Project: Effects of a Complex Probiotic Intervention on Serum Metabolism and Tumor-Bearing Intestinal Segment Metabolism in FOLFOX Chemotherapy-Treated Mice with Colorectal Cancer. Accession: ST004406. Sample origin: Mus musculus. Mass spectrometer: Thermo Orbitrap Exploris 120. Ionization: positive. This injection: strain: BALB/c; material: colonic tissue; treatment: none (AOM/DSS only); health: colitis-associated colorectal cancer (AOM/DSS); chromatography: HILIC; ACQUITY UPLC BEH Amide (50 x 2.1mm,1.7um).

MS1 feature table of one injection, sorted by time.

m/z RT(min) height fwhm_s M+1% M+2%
820.524 1.46 3.1e5 19 - -
772.581 1.46 3.0e5 29 48 -
748.619 1.46 3.0e5 31 35 -
369.116 1.46 2.4e5 7 - -
788.497 1.46 1.7e5 23 - -
164.082 1.46 1.6e5 26 - -
742.574 1.46 1.5e5 25 - -
190.050 1.46 1.4e5 3 - -
327.106 1.46 1.3e5 4 - -
762.598 1.48 2.3e6 29 - -
740.522 1.48 1.2e6 29 - -
780.551 1.48 5.2e5 21 - -
721.556 1.48 3.5e5 27 - -
719.577 1.48 2.9e5 25 - -
303.166 1.48 2.9e5 5 - -
331.161 1.48 2.4e5 6 - -
236.018 1.48 1.7e5 3 - -
731.576 1.48 1.5e5 19 - -
771.513 1.48 1.3e5 22 - -
726.539 1.49 1.0e6 25 - -
494.361 1.49 3.2e5 5 34 -
156.040 1.49 2.6e5 3 - -
264.053 1.49 2.4e5 5 - -
353.143 1.49 1.9e5 5 - -
220.044 1.49 1.9e5 3 - -
470.325 1.49 1.3e5 5 - -
732.553 1.50 1.4e6 24 - -
789.619 1.50 1.3e6 25 - -
766.536 1.50 1.2e6 26 - -
778.573 1.50 7.1e5 25 43 -
777.561 1.50 5.4e5 25 - -
765.526 1.50 5.2e5 25 - -
746.510 1.50 4.1e5 25 52 -
799.544 1.50 2.6e5 25 - -
341.122 1.50 2.2e5 6 - -
105.066 1.50 1.9e5 7 - -
432.383 1.50 1.9e5 5 - -
792.553 1.51 1.3e6 27 52 -
746.567 1.51 1.2e6 28 - -
745.557 1.51 1.1e6 27 - -
